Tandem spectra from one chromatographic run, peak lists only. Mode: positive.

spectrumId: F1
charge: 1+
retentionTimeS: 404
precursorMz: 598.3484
peaks:
  450.2013: 1000
  598.3485: 743
  418.1761: 275
  524.2749: 165
  321.1230: 87
  227.1178: 68
  566.3209: 54
  57.0706: 52
  349.1552: 51
  347.1395: 45
  261.1019: 43
  322.1653: 36
  400.1650: 31
  309.1232: 30
  305.1517: 26
  492.2442: 24
  160.0763: 22

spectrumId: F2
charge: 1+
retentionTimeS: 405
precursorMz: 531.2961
peaks:
  531.2966: 1000
  209.1278: 786
  70.0656: 129
  404.8314: 69
  346.3084: 60
  146.0459: 52
  163.1197: 52
  81.0143: 46
  82.0337: 44

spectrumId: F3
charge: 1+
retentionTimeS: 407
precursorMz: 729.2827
peaks:
  349.1542: 1000
  431.1575: 847
  381.1456: 836
  377.1472: 431
  417.1419: 261
  517.2797: 183
  241.0545: 180
  259.9244: 170
  343.6519: 163
  263.2125: 161
  611.9399: 160
  241.8028: 160
  180.9116: 154
  82.9812: 141
  52.0066: 133

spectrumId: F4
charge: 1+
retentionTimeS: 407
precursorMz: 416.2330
peaks:
  416.2322: 1000
  223.1153: 203
  222.1126: 175
  388.1942: 126
  314.1328: 52
  193.9471: 36
  395.1586: 34
  86.8624: 32
  88.8602: 31
  178.0874: 31
  119.0976: 31
  144.0805: 30
  171.1515: 29
  81.0703: 28

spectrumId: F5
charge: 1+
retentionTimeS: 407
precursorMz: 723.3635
peaks:
  723.3622: 1000
  296.1277: 210
  340.1530: 198
  170.1253: 30
  174.1471: 30

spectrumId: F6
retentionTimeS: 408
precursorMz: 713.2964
peaks:
  713.2949: 1000
  433.1750: 382
  281.1274: 111
  337.8280: 40
  337.7883: 40
  349.1544: 30
  249.1036: 22
  673.4754: 21
  453.6816: 18
  135.9637: 18
  164.1938: 17
  149.9494: 16

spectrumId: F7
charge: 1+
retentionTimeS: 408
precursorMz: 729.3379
peaks:
  449.1702: 1000
  266.1178: 638
  337.7952: 637
  337.8330: 566
  605.5051: 368
  392.2358: 367
  711.3187: 349
  321.8138: 305
  281.1265: 304
  168.0795: 244
  64.9857: 209

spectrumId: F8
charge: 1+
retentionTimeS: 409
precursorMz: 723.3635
peaks:
  723.3621: 1000
  296.1281: 243
  340.1546: 177
  280.1337: 70
  157.1142: 53
  162.9418: 37
  65.9590: 33

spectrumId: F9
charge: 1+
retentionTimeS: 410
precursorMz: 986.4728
peaks:
  660.3879: 1000
  210.0757: 535
  642.3768: 270
  164.0702: 264
  678.3959: 260
  141.0177: 153
  294.0963: 135
  297.2577: 130
  332.1098: 103
  229.1949: 93
  241.1939: 93
  213.1634: 91
  350.1223: 89
  295.2420: 82
  192.0646: 73
  121.1014: 70
  215.1797: 65
  564.2951: 63
  617.8886: 61
  964.9816: 55
  964.7783: 54
  187.1481: 53

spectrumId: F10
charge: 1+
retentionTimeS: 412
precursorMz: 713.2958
peaks:
  457.2017: 1000
  287.1171: 678
  337.1539: 661
  349.1537: 501
  713.2951: 476
  433.1754: 212
  347.1398: 121
  305.1290: 116
  317.1292: 115
  263.1185: 84
  559.2321: 72
  337.7852: 69
  681.2675: 64
  695.2867: 53
  144.0806: 51
  527.2063: 50
  279.1121: 49
  337.8208: 47
  281.1298: 45
  663.2665: 42
  337.8605: 38
  224.7466: 38

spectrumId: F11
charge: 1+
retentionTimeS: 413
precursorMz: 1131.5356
peaks:
  416.1935: 1000
  533.2725: 819
  459.1992: 521
  372.1660: 180
  577.2625: 137
  490.2697: 51
  533.1901: 46
  503.1883: 44
  398.1812: 40
  485.1786: 32
  434.2072: 32
  1105.6376: 31
  399.1761: 30
  249.1393: 30
  1052.8899: 29
  1025.5043: 29
  1036.0024: 28
  441.1868: 28
  116.1413: 26
  604.4113: 25
  485.3194: 25
  343.1763: 22

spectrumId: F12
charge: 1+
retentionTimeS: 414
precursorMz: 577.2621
peaks:
  416.1935: 1000
  459.1992: 482
  533.2725: 290
  372.1673: 198
  398.1832: 102
  399.1783: 78
  441.1871: 54
  123.0528: 34
  503.1895: 32
  384.1668: 30
  289.0944: 29
  249.1377: 28
  388.1608: 28
  350.1853: 27
  356.1727: 27
  429.1894: 27
  427.1724: 25
  490.2644: 25
  473.2516: 24

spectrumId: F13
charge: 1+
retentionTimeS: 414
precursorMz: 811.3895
peaks:
  427.2217: 1000
  811.3820: 135
  399.1905: 114
  395.1940: 83
  747.0195: 67
  380.2039: 60
  286.0548: 57
  243.2574: 55
  246.0933: 53
  140.0524: 53
  68.0320: 40

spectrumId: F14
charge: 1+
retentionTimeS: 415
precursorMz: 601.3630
peaks:
  219.1740: 1000
  601.3631: 289
  383.1959: 206
  381.1809: 48

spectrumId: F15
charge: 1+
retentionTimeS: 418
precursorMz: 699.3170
peaks:
  419.1956: 1000
  699.3163: 538
  281.1277: 262
  349.1562: 42
  571.2694: 38
  279.1118: 31
  265.1325: 21

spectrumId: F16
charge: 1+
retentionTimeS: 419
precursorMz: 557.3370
peaks:
  219.1740: 1000
  557.3361: 279
  339.1695: 277
  307.1433: 40
  337.1543: 34
  242.0800: 24

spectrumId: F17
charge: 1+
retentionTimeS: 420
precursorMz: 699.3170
peaks:
  419.1955: 1000
  699.3158: 538
  281.1277: 261
  349.1546: 60
  279.1122: 26
  265.1329: 22

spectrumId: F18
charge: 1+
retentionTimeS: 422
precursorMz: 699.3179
peaks:
  699.3167: 1000
  349.1540: 460
  419.1961: 210
  281.1276: 105
  351.1691: 50
  279.1127: 46
  337.8231: 43
  445.2124: 42
  421.2111: 40
  598.2498: 38
  337.7837: 37
  667.2889: 35
  350.1591: 32
  317.1275: 25
  144.0800: 25
  451.0077: 22
  249.1392: 20
  94.9688: 19
  425.0879: 19
  289.1314: 19
  168.8509: 18

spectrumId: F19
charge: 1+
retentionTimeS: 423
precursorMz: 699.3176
peaks:
  699.3165: 1000
  349.1538: 496
  419.1978: 121
  281.1282: 64
  445.2086: 45
  279.1114: 43
  667.3042: 34
  674.3353: 26
  695.6786: 25
  225.7564: 23

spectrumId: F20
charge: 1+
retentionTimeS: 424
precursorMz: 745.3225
peaks:
  745.3220: 1000
  281.1282: 392
  237.1014: 232
  465.1978: 131
  350.1594: 58
  279.1145: 49
  349.1919: 48
  349.1524: 47
  130.1425: 34
  692.8849: 31

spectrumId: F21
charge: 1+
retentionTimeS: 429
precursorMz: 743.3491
peaks:
  349.1540: 1000
  571.4699: 226
  281.1287: 118
  337.7972: 109
  337.8369: 87
  81.0702: 50
  183.9017: 46
  110.1254: 46
  441.0807: 45
  84.8923: 40

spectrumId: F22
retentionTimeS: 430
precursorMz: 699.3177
peaks:
  699.3159: 1000
  419.1954: 553
  281.1278: 188
  349.1533: 18

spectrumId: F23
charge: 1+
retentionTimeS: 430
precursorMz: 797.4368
peaks:
  797.4352: 1000
  340.1542: 257
  296.1275: 187
  747.0079: 56
  266.1162: 49
  280.1343: 39
  737.4183: 35
  157.8094: 35
  709.0414: 30
  74.9076: 28
  254.0778: 28
  329.0236: 28
  164.8413: 25
  88.1166: 24
  66.0104: 23

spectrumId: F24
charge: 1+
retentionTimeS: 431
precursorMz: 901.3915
peaks:
  349.1537: 1000
  901.3933: 410
  825.3712: 302
  857.4030: 217
  337.8208: 139
  745.7329: 91
  337.7807: 83
  613.2797: 82
  639.2921: 73
  869.3654: 67
  221.1079: 60
  477.2249: 56
  85.0724: 52
  682.1627: 51
  151.0077: 48
  236.9415: 48
  105.0659: 46
  84.9232: 44

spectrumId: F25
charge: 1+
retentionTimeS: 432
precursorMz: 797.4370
peaks:
  797.4345: 1000
  340.1537: 264
  296.1282: 257
  333.1484: 57
  725.6805: 44
  447.0204: 43
  737.4296: 43
  415.6783: 42
  524.4312: 40
  188.1562: 38
  280.1350: 38
  66.9565: 33
  95.9423: 33

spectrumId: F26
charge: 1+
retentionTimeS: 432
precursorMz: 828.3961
peaks:
  349.1538: 1000
  828.3951: 542
  752.3793: 537
  784.4061: 206
  613.2821: 93
  796.3641: 80
  639.2945: 62
  768.3691: 58
  652.3860: 54
  694.8598: 47
  716.4997: 46
  58.9796: 44
  64.0890: 37

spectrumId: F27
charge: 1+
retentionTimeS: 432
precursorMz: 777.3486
peaks:
  342.1566: 1000
  777.3484: 605
  380.2042: 441
  393.1793: 416
  381.1803: 327
  379.2002: 268
  397.1720: 142
  381.2130: 117
  365.1485: 106
  746.7197: 51
  755.3944: 30
  173.9241: 28
  225.1028: 28
  198.1482: 26
  95.9056: 23
  99.9074: 22
  69.0232: 22

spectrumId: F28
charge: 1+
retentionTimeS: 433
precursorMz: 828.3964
peaks:
  349.1539: 1000
  752.3796: 455
  828.3959: 448
  784.4024: 171
  613.2774: 78
  639.2956: 73
  667.2903: 54
  221.1062: 47
  449.2021: 43
  289.1359: 41
  417.1855: 39
  187.1469: 37

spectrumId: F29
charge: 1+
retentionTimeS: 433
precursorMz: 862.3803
peaks:
  349.1534: 1000
  862.3726: 562
  786.3651: 400
  818.3876: 229
  375.1698: 209
  341.3048: 151
  613.2770: 147
  745.6193: 108
  337.8017: 98
  221.1068: 96
  789.4097: 69
  337.7670: 62
  745.7430: 59
  337.8352: 59
  438.2196: 58
  265.1320: 58
  237.0991: 56
  221.9562: 55
  152.9262: 53

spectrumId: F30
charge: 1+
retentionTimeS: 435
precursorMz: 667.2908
peaks:
  667.2899: 1000
  371.1747: 778
  451.1644: 173
  513.2268: 107
  349.1530: 95
  483.1923: 74
  228.1016: 51
  383.1737: 47
  144.0807: 40
  469.1734: 24
  497.2053: 20
  481.2016: 18

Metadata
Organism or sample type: Phyla scaberrima
Instrument: Orbitrap Fusion
Material: stem
Setting: botanical garden, adult live plants
Dataset: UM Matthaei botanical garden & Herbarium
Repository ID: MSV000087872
